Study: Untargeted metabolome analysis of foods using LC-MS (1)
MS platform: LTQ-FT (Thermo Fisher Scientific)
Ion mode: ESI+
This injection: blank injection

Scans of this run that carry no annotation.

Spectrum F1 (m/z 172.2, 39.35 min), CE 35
> 50 % at m/z 130.9.
15–50 % at m/z 151.4 / 154.0 / 162.7.
4–15 % at m/z 112.7 / 136.1 / 144.2.
≤ 4 % at m/z 88.0 / 89.0 / 113.5 / 145.3 / 149.0 / 155.0 / 160.2.

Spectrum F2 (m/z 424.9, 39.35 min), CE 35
> 50 % at m/z 224.0 / 379.4 / 407.1 / 424.9.
15–50 % at m/z 276.6 / 336.3 / 367.4 / 381.1 / 381.7 / 393.5.
4–15 % at m/z 203.5 / 278.8 / 309.3 / 348.2.

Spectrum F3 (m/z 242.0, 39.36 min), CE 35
> 50 % at m/z 201.0.
15–50 % at m/z 224.3.
4–15 % at m/z 102.1 / 183.3 / 225.2.
≤ 4 % at m/z 115.9 / 208.0 / 210.2 / 223.4.

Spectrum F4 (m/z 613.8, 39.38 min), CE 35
> 50 % at m/z 216.2 / 415.0 / 454.9 / 496.2 / 597.1.
15–50 % at m/z 406.1 / 558.3.

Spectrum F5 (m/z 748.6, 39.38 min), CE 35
> 50 % at m/z 532.9 / 748.6.
15–50 % at m/z 601.2 / 692.2 / 703.1 / 706.7 / 735.8.
4–15 % at m/z 306.2 / 730.2.

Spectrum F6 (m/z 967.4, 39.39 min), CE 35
> 50 % at m/z 644.2.
15–50 % at m/z 691.0 / 820.7 / 901.0 / 910.6 / 930.1 / 931.0 / 938.3.
4–15 % at m/z 781.1.

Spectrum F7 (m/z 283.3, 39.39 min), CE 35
> 50 % at m/z 265.2.
15–50 % at m/z 247.3.
4–15 % at m/z 85.2 / 109.1 / 123.1 / 133.0 / 149.2 / 151.1 / 155.2 / 177.1 / 195.1 / 241.2 / 242.0 / 283.3.

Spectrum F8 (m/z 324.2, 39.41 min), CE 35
> 50 % at m/z 268.1.
≤ 4 % at m/z 212.0.

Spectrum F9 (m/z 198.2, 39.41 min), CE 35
> 50 % at m/z 83.0 / 92.9 / 97.0 / 100.0 / 111.0 / 114.0 / 157.0 / 163.3 / 180.0.
15–50 % at m/z 80.9 / 95.0 / 107.0 / 120.9 / 128.0.

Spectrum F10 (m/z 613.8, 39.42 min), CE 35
> 50 % at m/z 361.7 / 481.6 / 515.2.
15–50 % at m/z 176.6 / 449.3 / 517.2 / 543.9 / 567.7 / 569.1 / 588.3 / 594.9.

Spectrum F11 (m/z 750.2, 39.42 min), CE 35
> 50 % at m/z 732.3.
15–50 % at m/z 654.9 / 669.5 / 670.7 / 704.1 / 720.0 / 722.7 / 734.3.
4–15 % at m/z 709.8.

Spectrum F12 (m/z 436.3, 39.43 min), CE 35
> 50 % at m/z 391.1.
4–15 % at m/z 319.9 / 367.7 / 390.2 / 392.3 / 405.0 / 414.5 / 417.8 / 418.8.
≤ 4 % at m/z 311.1 / 381.8.

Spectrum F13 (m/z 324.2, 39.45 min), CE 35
> 50 % at m/z 268.2.
4–15 % at m/z 212.2.

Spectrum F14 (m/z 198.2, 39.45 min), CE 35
> 50 % at m/z 71.0 / 83.0 / 93.1 / 157.0.
15–50 % at m/z 68.9 / 78.8 / 85.0 / 96.0 / 97.2 / 107.0 / 125.0 / 128.2 / 131.1 / 163.3.

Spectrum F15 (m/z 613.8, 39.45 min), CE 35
> 50 % at m/z 355.2 / 427.1 / 576.9 / 596.2.
15–50 % at m/z 398.6 / 451.3 / 592.6 / 595.0 / 598.0.
4–15 % at m/z 279.1 / 319.6 / 570.7.

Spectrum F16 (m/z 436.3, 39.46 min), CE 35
> 50 % at m/z 391.0.
15–50 % at m/z 427.0.
4–15 % at m/z 211.0 / 391.7.
≤ 4 % at m/z 279.1.

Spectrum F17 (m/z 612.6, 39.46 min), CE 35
> 50 % at m/z 579.6 / 594.9.
15–50 % at m/z 453.5 / 509.6 / 535.8 / 538.1 / 551.1 / 566.2.
4–15 % at m/z 431.1.

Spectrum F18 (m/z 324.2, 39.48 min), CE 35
> 50 % at m/z 268.1.
≤ 4 % at m/z 212.0.

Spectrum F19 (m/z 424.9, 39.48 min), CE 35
> 50 % at m/z 406.6 / 407.4.
15–50 % at m/z 169.1 / 262.4 / 291.0.
4–15 % at m/z 175.1 / 179.2 / 229.4 / 297.1 / 361.3.

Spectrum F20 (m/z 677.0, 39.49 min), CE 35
> 50 % at m/z 659.7.

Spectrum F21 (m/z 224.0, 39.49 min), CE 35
> 50 % at m/z 182.9 / 207.2.
4–15 % at m/z 178.1 / 196.2 / 201.1 / 206.1.
≤ 4 % at m/z 93.1 / 97.8 / 108.0 / 148.1 / 151.8 / 175.0 / 208.0.

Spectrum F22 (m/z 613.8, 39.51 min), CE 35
> 50 % at m/z 562.3.
15–50 % at m/z 435.3 / 595.3.

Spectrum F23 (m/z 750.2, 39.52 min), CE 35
> 50 % at m/z 605.8.
15–50 % at m/z 714.9.

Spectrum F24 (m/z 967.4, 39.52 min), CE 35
> 50 % at m/z 870.5 / 931.0 / 936.3 / 947.0 / 951.8.
15–50 % at m/z 818.8 / 839.1 / 948.5 / 967.5.

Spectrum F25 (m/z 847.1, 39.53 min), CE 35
> 50 % at m/z 826.2.
15–50 % at m/z 732.2 / 802.6.

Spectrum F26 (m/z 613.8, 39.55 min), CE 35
> 50 % at m/z 298.0 / 571.7.
15–50 % at m/z 499.3 / 568.5.

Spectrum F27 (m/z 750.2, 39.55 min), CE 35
> 50 % at m/z 415.5 / 713.7 / 720.1 / 731.5 / 741.1.
15–50 % at m/z 292.3 / 672.4 / 696.5 / 704.1 / 732.4 / 733.8 / 735.9 / 749.9.

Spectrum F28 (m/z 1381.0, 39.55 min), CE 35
> 50 % at m/z 609.0.

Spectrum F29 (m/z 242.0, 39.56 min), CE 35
> 50 % at m/z 200.8.
15–50 % at m/z 224.1.
4–15 % at m/z 195.1 / 218.5.
≤ 4 % at m/z 125.9 / 169.1 / 196.3 / 223.0 / 225.1.

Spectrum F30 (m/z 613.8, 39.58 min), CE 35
> 50 % at m/z 358.3 / 415.1 / 553.1.
15–50 % at m/z 164.0 / 300.9 / 540.9 / 566.6 / 569.3 / 577.5 / 589.5 / 596.1.
4–15 % at m/z 575.2 / 578.2.
